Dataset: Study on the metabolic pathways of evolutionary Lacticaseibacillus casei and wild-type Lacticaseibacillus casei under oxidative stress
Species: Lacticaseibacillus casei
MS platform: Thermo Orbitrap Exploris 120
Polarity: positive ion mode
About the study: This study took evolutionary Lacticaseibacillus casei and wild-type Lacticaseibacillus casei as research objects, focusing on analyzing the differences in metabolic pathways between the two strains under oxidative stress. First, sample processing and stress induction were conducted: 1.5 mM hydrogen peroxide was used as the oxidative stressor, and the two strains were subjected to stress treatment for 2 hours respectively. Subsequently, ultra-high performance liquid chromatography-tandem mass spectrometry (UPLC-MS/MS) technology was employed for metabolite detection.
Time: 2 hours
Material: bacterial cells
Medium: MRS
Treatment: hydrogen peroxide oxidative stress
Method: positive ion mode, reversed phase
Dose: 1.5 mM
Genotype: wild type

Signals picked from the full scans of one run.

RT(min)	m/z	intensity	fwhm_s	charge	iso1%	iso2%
4.90	223.0636	1.9e6	2	-	-	-
4.92	302.2690	3.3e6	2	1	19	-
4.93	91.5046	5.6e6	4	-	-	-
4.93	100.5099	2.2e6	3	-	-	-
4.94	214.0895	9.2e6	3	1	12	5
4.94	158.1539	7.1e6	2	1	12	-
4.94	411.3330	1.8e6	2	1	19	-
4.95	225.1960	2.6e6	2	1	15	-
4.96	279.2317	1.3e7	4	1	18	2
4.96	83.0604	3.0e6	2	-	-	-
4.96	298.2457	2.3e6	4	1	12	-
4.96	100.5099	2.2e6	2	-	-	-
4.97	362.3264	3.3e6	2	1	22	-
4.97	357.2787	2.3e6	2	1	28	-
4.97	211.0865	5.7e6	2	1	14	-
4.97	346.3315	3.7e6	2	1	18	-
4.97	83.0604	3.1e6	2	-	-	-
4.98	112.5198	2.1e6	4	-	-	-
4.98	318.3002	1.3e7	2	1	21	2
4.98	297.2423	1.1e7	4	-	-	-
4.98	258.2790	3.0e6	2	1	19	-
4.99	302.2690	3.3e6	2	1	18	-
4.99	124.0869	1.8e6	4	-	-	-
5.02	100.5099	2.3e6	5	-	-	-
5.03	300.2897	2.0e6	2	1	16	-
5.04	91.5046	5.7e6	3	-	-	-
5.06	112.5199	2.3e6	6	-	-	-
5.06	172.1695	6.1e6	2	1	12	-
5.07	113.0167	4.8e6	5	-	-	-
5.07	83.0604	3.2e6	5	-	-	-
5.08	313.2374	2.7e6	2	1	18	-
5.08	295.2268	2.2e6	5	-	-	-
5.08	118.0864	6.1e6	2	-	-	-
5.08	101.0712	2.7e6	1	-	-	-
5.08	277.2160	2.4e6	3	1	23	-
5.09	415.2115	2.5e6	2	1	34	-
5.10	91.5046	6.4e6	4	-	-	-
5.10	100.5099	2.2e6	1	-	-	-
5.11	111.5218	7.2e6	66	-	-	-
5.11	284.9108	2.9e6	66	-	-	-
5.11	139.9879	2.3e6	80	-	-	-
5.12	91.5046	6.0e6	5	-	-	-
5.12	99.5122	5.5e6	39	-	-	-
5.12	100.5099	2.2e6	1	-	-	-
5.12	360.3472	4.2e6	2	1	25	-
5.13	332.3159	7.7e6	2	1	18	-
5.14	83.0604	2.7e6	4	-	-	-
5.15	304.2999	8.6e6	2	1	21	3
5.16	100.5099	2.0e6	38	-	-	-
5.17	312.2534	2.5e6	6	1	20	-
5.18	112.5199	2.2e6	10	-	-	-
5.18	314.3054	4.2e6	2	1	21	-
5.19	387.1931	3.7e6	2	1	21	-
5.19	83.0604	2.6e6	4	-	-	-
5.20	421.3173	1.0e7	2	1	22	4
5.20	398.2414	6.5e6	2	1	22	-
5.23	113.0167	4.7e6	44	-	-	-
5.24	91.5046	6.3e6	12	-	-	-
5.24	89.5067	2.9e6	18	-	-	-
5.24	215.1576	2.8e6	2	1	13	-
5.24	256.5824	2.0e6	2	2	33	-
5.25	437.1934	9.9e6	3	1	27	4
5.25	846.4423	4.9e6	2	1	58	17
5.26	279.2318	1.3e7	3	1	19	2
5.26	297.2424	9.6e6	5	1	22	2
5.26	330.3367	4.9e6	2	1	22	-
5.26	315.2530	2.7e6	2	1	19	-
5.26	227.1164	2.0e6	3	-	-	-
5.27	337.2349	1.9e6	5	1	18	-
5.27	346.3316	5.7e6	2	1	19	2
5.27	323.1465	1.9e6	4	1	20	-
5.33	90.5068	1.3e7	2	-	-	-
5.35	437.1935	1.0e7	2	1	24	4
5.35	846.4425	3.3e6	2	1	50	17
5.36	330.3004	2.5e6	3	1	22	-
5.37	110.0201	9.1e6	9	-	-	-
5.38	241.1733	1.9e6	2	1	15	-
5.39	90.5069	1.3e7	1	-	-	-
5.41	112.5199	2.2e6	9	-	-	-
5.44	177.1275	2.3e6	2	1	13	-
5.45	357.2790	4.3e6	2	1	25	-
5.45	170.0965	5.4e6	2	1	15	-
5.46	553.3824	2.1e6	9	2	67	-
5.47	90.5069	1.3e7	5	-	-	-
5.51	299.2581	9.1e6	2	1	19	3
5.51	281.2475	5.0e6	2	1	20	-
5.51	228.1243	2.4e6	2	2	27	-
5.51	531.3691	2.1e6	9	2	56	-
5.52	440.4099	9.6e6	2	1	33	7
5.54	90.5069	1.2e7	4	-	-	-
5.57	306.2428	1.1e7	2	1	20	3
5.58	384.3473	2.4e6	17	1	26	-
5.59	339.2530	1.9e6	4	-	-	-
5.59	200.2008	1.3e7	2	1	12	-
5.60	112.5199	1.9e6	9	-	-	-
5.60	253.1797	9.7e6	2	1	18	-
5.67	90.5069	1.1e7	1	-	-	-
5.69	912.6257	2.1e6	7	1	58	18
5.69	555.3977	1.8e6	7	2	72	-
5.73	267.1719	3.2e6	3	1	14	-
5.73	533.3847	2.7e6	6	1	15	-
5.74	90.5069	1.0e7	76	-	-	-
5.75	868.5996	2.3e6	8	-	-	-
5.78	534.4014	3.2e6	3	1	31	7
5.78	279.2318	1.4e7	4	1	21	2
5.78	446.3477	9.5e6	3	1	26	5
5.78	451.3031	9.3e6	3	1	25	4
5.78	407.2768	9.2e6	3	1	24	4
5.78	490.3741	7.4e6	2	1	26	5
5.78	402.3214	5.5e6	2	1	23	-
5.78	474.3793	5.0e6	3	1	25	-
5.78	495.3293	4.8e6	4	1	28	6
5.78	430.3527	4.4e6	3	-	-	-
5.78	518.4053	2.8e6	3	1	31	-
5.78	539.3558	2.7e6	3	1	28	-
5.78	824.5732	2.4e6	6	1	46	16
5.79	517.3133	2.1e6	2	1	31	-
5.81	235.1692	8.4e6	2	1	17	-
5.81	511.3715	2.3e6	7	1	17	-
5.82	249.1849	3.6e6	2	1	17	-
5.82	295.2268	2.6e6	10	1	21	-
5.84	312.2533	2.4e6	2	1	17	-
5.85	414.3579	2.1e6	3	1	26	-
5.87	572.4370	2.0e6	2	1	32	-
5.88	568.4573	5.4e6	2	1	40	9
5.88	528.4107	3.5e6	2	1	31	-
5.89	484.3846	3.8e6	2	1	30	-
5.90	440.3582	3.4e6	2	1	28	-
5.90	445.3137	1.9e6	2	1	23	-
5.91	916.6570	3.1e6	6	1	51	16
5.91	396.3320	2.6e6	2	1	21	-
5.91	401.2876	2.1e6	2	1	27	-
5.93	284.2948	2.2e6	6	1	20	-
5.95	877.5869	1.9e6	6	1	58	-
5.95	872.6307	4.2e6	6	1	50	15
5.97	279.2318	4.3e6	3	1	21	-
5.97	297.2424	4.3e6	3	1	19	-
6.00	828.6048	5.5e6	5	1	52	14
6.00	833.5607	2.5e6	5	1	51	14
6.01	346.2740	1.9e6	2	1	22	-
6.03	327.6323	2.1e6	2	2	40	-
6.04	209.0696	4.7e6	3	2	27	-
6.04	229.5829	2.1e6	3	2	39	-
6.04	784.5793	7.0e6	5	1	44	-
6.04	789.5344	3.1e6	4	1	48	14
6.05	564.4474	2.0e6	4	1	31	-
6.07	525.3766	2.1e6	4	1	31	-
6.10	745.5086	2.4e6	5	1	48	17
6.10	481.3503	1.8e6	4	-	-	-
6.11	740.5539	5.5e6	5	1	48	-
6.11	272.2584	5.0e6	4	1	15	-
6.11	615.4195	1.9e6	4	2	70	-
6.11	595.8836	1.8e6	4	2	60	-
6.13	228.2322	2.1e6	2	-	-	-
6.14	696.5261	4.6e6	5	1	40	11
6.15	701.4816	2.1e6	5	1	41	-
6.16	265.2525	1.0e7	2	1	18	-
6.16	226.1590	5.2e6	2	1	18	-
6.16	324.2898	2.2e6	2	1	28	-
6.16	247.2419	2.0e6	2	-	-	-
6.19	652.4995	3.2e6	5	1	39	-
6.23	338.3417	1.2e7	7	1	24	-
6.23	938.5814	2.9e6	11	-	-	-
6.23	960.0927	2.2e6	11	-	-	-
6.23	608.4739	1.9e6	4	1	42	-
6.24	957.6154	2.4e6	11	2	104	-
6.25	473.3988	2.1e6	46	-	-	-
6.26	299.2580	5.1e6	2	-	-	-
6.26	916.0663	4.1e6	13	2	98	-
6.26	960.5949	1.9e6	11	1	33	-
6.26	896.5261	1.9e6	11	1	57	-
6.26	894.0531	5.5e6	11	2	95	-
6.26	873.0438	3.5e6	9	-	-	-
6.26	936.1041	3.1e6	12	1	33	-
6.27	913.5890	5.4e6	11	2	83	-
6.28	847.5495	1.0e7	13	2	93	-
6.28	870.0647	8.9e6	11	1	23	-
6.28	891.5757	6.8e6	11	2	96	-
6.28	935.6020	3.5e6	11	1	60	-
6.28	917.0701	2.6e6	12	-	-	-
6.28	938.0793	2.6e6	12	-	-	-
6.28	875.0148	2.3e6	11	1	25	-
6.28	872.5422	6.5e6	12	-	-	-
6.28	895.0568	3.1e6	11	-	-	-
6.29	851.5326	1.9e6	11	-	-	-
6.30	825.5367	1.1e7	12	2	92	-
6.30	869.5628	9.0e6	12	1	47	-
6.30	872.0401	7.3e6	12	-	-	-
6.30	892.5798	3.4e6	11	-	-	-
6.30	828.5159	8.3e6	12	1	25	-
6.30	830.9888	2.5e6	9	-	-	-
6.30	874.5125	2.4e6	11	-	-	-
6.30	839.0376	1.9e6	10	-	-	-
6.31	850.0270	8.2e6	12	2	99	-
6.31	897.0282	1.9e6	10	-	-	-
6.31	808.9745	1.9e6	13	-	-	-
6.32	485.2894	9.3e6	2	1	29	-
6.32	848.5534	5.2e6	12	1	19	-
6.32	829.0179	4.9e6	11	-	-	-
6.32	507.2715	4.7e6	2	1	33	-
